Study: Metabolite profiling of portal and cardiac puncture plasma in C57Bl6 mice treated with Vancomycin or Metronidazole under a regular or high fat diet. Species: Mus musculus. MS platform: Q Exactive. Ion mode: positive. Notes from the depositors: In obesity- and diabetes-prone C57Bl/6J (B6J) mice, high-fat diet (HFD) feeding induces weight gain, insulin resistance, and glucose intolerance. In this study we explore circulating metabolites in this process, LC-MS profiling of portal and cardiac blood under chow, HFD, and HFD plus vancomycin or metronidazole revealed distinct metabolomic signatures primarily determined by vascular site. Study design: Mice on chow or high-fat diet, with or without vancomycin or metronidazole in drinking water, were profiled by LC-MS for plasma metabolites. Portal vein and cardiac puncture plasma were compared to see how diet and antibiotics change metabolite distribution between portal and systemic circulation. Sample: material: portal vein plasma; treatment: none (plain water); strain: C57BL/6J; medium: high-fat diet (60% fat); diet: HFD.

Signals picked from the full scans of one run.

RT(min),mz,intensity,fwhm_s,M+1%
1.58,548.298,1.5e6,4,35
1.58,445.117,2.9e5,5,40
1.58,576.328,2.1e5,3,35
1.59,144.981,5.1e5,1,-
1.59,297.080,3.3e5,4,-
1.59,146.979,3.0e5,1,-
1.59,488.392,2.6e5,5,-
1.59,574.427,2.5e5,4,37
1.59,786.529,2.3e5,4,-
1.59,758.497,6.9e5,4,42
1.59,171.148,4.7e5,16,-
1.59,646.447,4.1e5,4,36
1.59,502.407,3.6e5,4,35
1.59,363.250,3.2e5,3,23
1.59,658.447,2.2e5,4,49
1.59,393.203,2.1e5,4,25
1.59,473.315,2.0e5,2,29
1.59,202.016,5.8e5,3,11
1.59,474.376,5.7e5,4,49
1.59,632.432,5.3e5,4,41
1.59,463.127,3.7e5,3,48
1.59,480.154,2.0e5,3,46
1.60,420.329,6.7e5,4,22
1.60,248.021,3.5e5,3,-
1.60,760.511,2.4e5,3,-
1.60,300.199,4.1e5,77,-
1.60,546.397,3.9e5,4,38
1.60,702.472,3.7e5,4,39
1.60,377.226,3.2e5,4,20
1.60,403.230,2.3e5,4,-
1.60,644.432,2.0e5,6,-
1.61,446.345,8.6e5,4,33
1.61,460.360,8.3e5,3,29
1.61,172.114,7.5e5,6,-
1.61,732.483,5.6e5,4,50
1.61,572.412,5.6e5,4,34
1.61,746.497,5.1e5,3,42
1.61,618.416,5.0e5,5,39
1.61,443.334,4.8e5,3,-
1.61,279.230,3.7e5,8,-
1.61,723.422,2.5e5,3,35
1.61,533.375,2.5e5,4,-
1.61,630.416,2.4e5,6,43
1.61,586.427,2.1e5,4,42
1.61,397.292,1.1e6,4,23
1.61,730.467,9.1e5,5,-
1.61,501.376,6.2e5,4,44
1.61,458.344,4.8e5,3,-
1.61,745.483,2.6e5,5,-
1.61,345.254,2.1e5,2,-
1.61,457.349,2.1e5,4,-
1.62,535.321,6.1e5,3,31
1.62,279.157,5.0e5,5,-
1.62,204.086,3.9e5,6,-
1.62,701.441,2.1e5,2,-
1.62,413.287,1.3e6,4,27
1.62,518.367,1.1e6,5,33
1.62,590.386,1.0e6,4,37
1.62,418.314,8.2e5,4,-
1.62,528.351,3.5e5,6,-
1.62,337.141,2.6e5,3,-
1.63,790.524,2.1e6,4,47
1.63,704.451,1.1e6,4,45
1.63,518.402,7.3e5,4,36
1.63,576.371,7.2e5,5,-
1.63,744.483,6.6e5,5,-
1.63,401.287,6.1e5,4,-
1.63,149.022,5.3e5,9,-
1.63,444.328,5.1e5,3,30
1.63,512.283,4.9e5,2,26
1.63,299.256,4.5e5,5,-
1.63,731.471,3.9e5,5,-
1.63,501.340,3.6e5,4,-
1.63,504.386,2.7e5,3,-
1.63,741.471,2.6e5,3,-
1.63,467.224,2.2e5,2,-
1.63,283.173,2.0e5,77,-
1.63,404.298,2.5e6,4,23
1.63,182.080,9.3e5,3,12
1.63,506.235,8.2e5,3,33
1.63,144.981,7.5e5,1,-
1.63,507.290,6.8e5,3,30
1.63,604.402,6.0e5,5,38
1.63,146.979,4.1e5,2,-
1.63,150.054,3.4e5,3,-
1.63,714.436,2.7e5,5,-
1.63,395.276,2.7e5,3,-
1.63,493.275,2.1e5,8,-
1.63,163.074,9.9e5,3,-
1.63,387.271,8.6e5,4,-
1.63,399.271,6.3e5,4,-
1.63,556.271,6.1e5,3,35
1.63,479.259,2.0e5,8,-
1.63,251.045,1.9e5,4,-
1.64,702.436,1.4e6,4,38
1.64,227.199,1.1e6,5,-
1.64,490.371,1.0e6,3,33
1.64,562.355,7.2e5,4,31
1.64,781.463,5.4e5,3,39
1.64,473.344,5.0e5,3,-
1.64,500.318,4.1e5,4,-
1.64,86.277,3.5e5,3,-
1.64,504.278,2.9e5,2,-
1.64,674.440,2.7e5,5,-
1.64,385.329,2.7e5,4,-
1.64,269.097,2.1e5,4,-
1.64,427.302,2.0e5,6,-
1.64,716.452,2.6e6,4,38
1.64,416.296,2.0e6,3,24
1.64,402.282,1.7e6,3,24
1.64,531.403,9.5e5,4,-
1.64,774.492,5.0e5,4,58
1.64,604.437,4.8e5,4,-
1.64,330.261,4.8e5,4,-
1.64,343.151,4.3e5,3,-
1.64,321.164,4.3e5,3,-
1.64,704.487,4.1e5,4,40
1.64,455.333,3.4e5,4,-
1.64,414.225,3.1e5,3,-
1.64,225.183,2.8e5,6,-
1.64,116.052,2.8e5,4,-
1.64,459.328,2.5e5,4,-
1.64,197.153,2.4e5,4,-
1.64,360.178,2.2e5,3,-
1.64,788.508,2.2e5,4,-
1.64,533.384,2.2e5,5,-
1.64,185.153,2.0e5,4,-
1.64,171.137,1.9e5,6,-
1.65,446.271,1.6e6,2,25
1.65,199.168,1.1e6,4,-
1.65,443.309,6.7e5,3,26
1.65,690.471,4.5e5,4,40
1.65,325.235,3.2e5,5,-
1.65,372.307,2.5e5,3,-
1.65,458.308,2.1e5,5,-
1.65,676.420,1.7e6,3,46
1.65,388.266,1.1e6,3,-
1.65,390.282,8.3e5,4,-
1.65,373.256,7.3e5,3,-
1.65,676.456,4.9e5,3,46
1.65,387.307,4.3e5,4,-
1.65,760.477,3.4e5,4,57
1.65,164.033,2.6e5,3,-
1.65,184.096,2.6e5,3,-
1.65,442.168,2.6e5,3,-
1.65,297.240,2.5e5,5,-
1.65,369.261,2.3e5,3,-
1.65,295.224,2.3e5,6,-
1.65,411.271,2.2e5,4,-
1.65,577.374,2.2e5,5,-
1.65,227.062,2.1e5,2,-
1.65,767.447,2.0e5,3,-
1.65,269.245,1.9e5,6,-
1.66,446.307,2.9e6,5,25
1.66,734.462,2.4e6,4,-
1.66,662.405,2.3e6,3,34
1.66,688.420,2.1e6,4,37
1.66,590.422,1.1e6,4,-
1.66,674.405,1.0e6,4,38
1.66,504.351,9.5e5,5,34
1.66,376.267,7.7e5,3,20
1.66,359.240,7.4e5,4,-
1.66,374.250,6.0e5,8,22
1.66,616.400,4.9e5,5,-
1.66,445.364,4.6e5,10,-
1.66,746.462,4.0e5,4,-
1.66,460.322,3.5e5,8,-
1.66,753.432,3.3e5,3,53
1.66,264.052,3.1e5,3,-
1.66,250.036,2.5e5,3,-
1.66,316.246,2.4e5,4,-
1.66,281.245,2.2e5,5,-
1.66,573.395,2.0e5,3,-
1.66,648.390,1.3e6,3,32
1.66,559.380,1.3e6,4,-
1.66,660.390,1.1e6,5,34
1.66,362.251,6.4e5,6,-
1.66,541.370,5.2e5,5,43
1.66,223.168,3.6e5,7,-
1.66,532.409,2.9e5,4,-
1.66,581.362,2.3e5,2,-
1.66,686.405,1.9e5,3,-
1.67,455.297,6.6e5,3,-
1.67,487.324,4.5e5,3,-
1.67,548.341,4.4e5,3,-
1.67,588.370,3.9e5,5,30
1.67,359.276,2.4e5,4,-
1.67,263.126,2.2e5,6,-
1.67,473.308,2.1e6,4,-
1.67,735.465,9.9e5,4,22
1.67,634.375,9.2e5,4,35
1.67,527.354,6.0e5,4,-
1.67,602.385,3.7e5,5,-
1.67,591.425,3.5e5,4,-
1.67,303.229,2.4e5,4,-
1.67,725.402,2.3e5,3,-
1.67,341.266,2.2e5,3,-
1.67,415.278,2.1e5,4,-
1.67,459.292,2.5e6,3,-
1.67,720.446,1.9e6,4,47
1.67,545.366,1.5e6,4,-
1.67,441.281,6.0e5,4,-
1.67,646.375,4.9e5,4,44
1.67,732.447,2.8e5,3,-
1.67,121.100,1.9e5,2,-
1.68,662.478,6.2e5,4,30
1.68,648.463,5.4e5,4,37
1.68,662.441,4.9e5,4,-
1.68,648.426,4.9e5,5,-
1.68,161.131,3.2e5,2,-
1.68,135.116,3.0e5,2,-
1.68,534.326,2.8e5,6,-
1.68,567.346,2.7e5,3,-
1.68,285.092,2.5e5,2,-
1.68,578.255,2.4e5,4,-
1.68,588.406,2.2e5,7,-
1.68,383.364,2.1e5,2,-
1.68,175.147,2.1e5,2,-
1.68,467.259,7.3e5,3,37
1.68,223.987,5.6e5,4,-
1.68,620.359,5.5e5,4,36
1.68,502.241,5.5e5,3,-
1.68,574.355,3.1e5,6,-
1.68,392.285,2.7e5,3,-
1.68,147.116,2.3e5,2,-
1.68,243.209,2.3e5,2,-
1.69,553.331,2.9e6,4,29
1.69,373.271,5.2e5,2,-
1.69,318.197,2.5e5,4,-
1.69,327.250,2.4e5,2,-
1.69,137.092,2.2e5,3,-
1.69,283.261,2.0e5,6,-
1.69,599.411,5.3e5,5,-
1.69,606.345,4.3e5,3,-
1.69,606.380,3.0e5,4,-
1.69,394.223,2.6e5,2,-
1.70,371.255,2.9e6,3,25
1.70,353.245,1.3e6,3,24
1.70,706.431,1.1e6,4,42
1.70,391.282,1.0e6,3,-
1.70,692.415,9.0e5,3,48
1.70,639.402,5.0e5,4,35
1.70,618.343,3.6e5,2,-
1.70,620.395,2.8e5,5,-
1.70,560.339,2.7e5,5,-
1.70,592.329,2.6e5,3,-
1.70,679.403,2.2e5,3,-
1.70,792.502,2.1e5,2,-
1.70,413.250,1.8e6,3,24
1.70,334.220,1.6e6,4,18
1.70,320.204,6.7e5,4,-
1.70,617.422,5.0e5,3,-
1.70,444.292,4.2e5,4,-
1.70,632.359,3.8e5,5,-
1.70,546.325,2.2e5,3,-
1.70,718.430,2.1e5,3,-
1.70,592.365,2.0e5,2,-
1.71,499.323,2.5e6,3,29
1.71,317.193,1.6e6,4,-
1.71,539.316,6.3e5,3,44
1.71,646.535,4.1e5,2,-
1.71,111.020,3.2e5,6,-
1.71,764.470,2.7e5,1,-
1.71,678.399,6.5e5,3,-
1.71,439.227,3.5e5,4,-
1.71,430.276,2.8e5,5,-
1.71,180.101,2.8e5,3,-
1.71,133.519,2.3e5,2,-
1.71,522.235,2.0e5,2,-
1.71,620.431,1.5e6,4,42
1.71,547.364,1.2e6,5,-
1.71,611.371,7.4e5,4,-
1.71,671.266,6.7e5,4,-
1.71,348.235,6.2e5,7,-
1.71,345.224,6.2e5,7,-
1.71,345.261,3.2e5,5,-
1.71,478.202,3.1e5,2,-
1.71,578.349,2.9e5,3,-
1.71,302.230,2.5e5,8,-
1.71,532.310,1.9e5,3,-
1.72,399.235,2.6e6,3,23
1.72,571.379,1.9e6,4,-
1.72,448.324,9.2e5,4,31
1.72,399.271,6.6e5,4,-
1.72,574.391,6.5e5,5,36
1.72,418.173,5.0e5,4,-
1.72,303.178,4.0e5,7,-
1.72,512.288,4.0e5,2,-
1.72,130.084,3.7e5,2,-
1.72,315.131,3.7e5,5,-
1.72,449.146,3.5e5,1,-
1.72,243.194,3.3e5,5,-
1.72,664.385,3.2e5,3,-
1.72,597.356,1.9e5,1,-
1.72,417.282,1.7e6,6,-
1.72,490.306,1.6e6,2,-
1.72,331.245,1.1e6,5,22
1.72,306.189,9.5e5,4,-
1.72,277.126,9.0e5,4,-
1.72,560.377,6.3e5,7,-
1.72,411.234,5.7e5,5,-
1.72,476.215,2.8e5,5,-
1.72,478.231,2.4e5,3,-
1.72,83.060,2.4e5,17,-
1.72,203.090,2.2e5,3,-
1.73,416.260,4.0e5,5,-
1.73,672.268,3.0e5,3,-
1.73,317.230,2.3e6,4,20
1.73,385.219,1.5e6,3,24
1.73,511.285,1.1e6,3,-
1.73,274.199,1.0e6,9,-
1.73,313.235,6.3e5,4,-
1.73,416.234,4.7e5,2,-
1.73,557.364,4.3e5,3,-
1.73,288.215,3.7e5,7,-
1.73,612.375,3.4e5,4,-
1.73,650.369,3.0e5,2,-
1.73,560.228,2.6e5,3,-
1.73,297.131,2.4e5,2,-
1.74,592.401,2.3e6,3,32
1.74,431.297,1.6e6,5,-
1.74,299.219,1.4e6,3,-
1.74,403.266,1.2e6,5,-
1.74,371.204,7.5e5,3,-
1.74,572.383,6.6e5,3,-
1.74,501.303,6.3e5,7,-
1.74,385.292,5.7e5,2,-
1.74,516.313,5.2e5,3,-
1.74,583.341,5.1e5,5,-
1.74,451.227,4.9e5,5,-
1.74,657.250,3.8e5,4,-
1.74,483.292,3.8e5,5,-
1.74,295.115,3.0e5,4,-
1.74,402.245,2.9e5,3,-
1.74,388.157,2.8e5,2,-
1.74,267.194,2.7e5,3,-
1.74,530.336,2.6e5,4,-
1.74,589.390,2.4e5,3,-
1.74,426.253,2.0e5,2,-
1.74,267.170,1.3e6,3,-
1.74,420.293,1.3e6,4,28
1.74,543.349,1.2e6,3,34
1.74,385.255,1.0e6,4,26
1.74,456.256,5.5e5,3,-
1.74,238.179,5.3e5,3,-
1.74,273.215,4.0e5,3,-
1.74,551.316,3.5e5,5,-
1.74,325.235,2.2e5,2,-
1.75,497.269,1.8e6,3,28
1.75,597.266,1.4e6,3,39
1.75,465.243,1.3e6,6,28
1.75,648.623,8.6e5,3,53
1.75,397.219,6.6e5,3,-
1.75,442.240,3.9e5,2,-
1.75,287.219,3.2e5,3,-
1.75,388.230,2.3e5,3,-
1.75,392.225,2.4e6,3,20
1.75,346.220,2.2e6,5,-
1.75,529.334,9.0e5,5,-
1.75,425.250,8.5e5,5,-
1.75,341.229,8.5e5,7,-
1.75,622.608,7.3e5,2,47
1.75,129.090,6.9e5,7,-
1.75,242.174,6.2e5,3,-
1.75,156.137,5.0e5,3,-
1.75,217.142,4.5e5,4,-
1.75,255.194,4.1e5,3,-
1.75,448.183,4.0e5,3,-
1.75,620.592,3.2e5,2,-
1.75,300.223,2.6e5,3,-
1.76,389.287,2.9e6,3,26
1.76,504.313,2.3e6,3,33
1.76,406.277,1.7e6,3,22
1.76,564.370,1.6e6,3,38
1.76,304.173,1.6e6,5,-
1.76,444.255,1.5e6,5,31
1.76,375.199,1.4e6,3,-
1.76,389.250,1.0e6,5,-
1.76,347.204,6.6e5,5,-
1.76,374.178,5.4e5,2,-
1.76,330.224,2.7e5,7,-
1.76,279.111,2.5e5,2,-
1.76,230.173,2.3e5,2,-
1.76,447.256,2.9e6,3,23
1.76,378.209,1.8e6,3,-
1.76,371.240,1.5e6,3,21
1.76,483.253,1.2e6,4,-
1.76,418.276,1.2e6,9,25
1.76,364.230,1.0e6,5,-
1.76,392.261,1.0e6,4,21
1.76,297.203,7.5e5,7,-
1.76,401.250,6.9e5,4,-
1.76,203.127,6.8e5,4,-
1.76,157.121,6.3e5,5,-
1.76,139.111,6.2e5,4,-
1.76,357.188,3.7e5,2,-
1.76,469.276,3.4e5,3,-
1.76,178.085,3.0e5,2,-
1.76,101.059,2.9e5,5,-
1.76,114.091,2.1e5,2,-
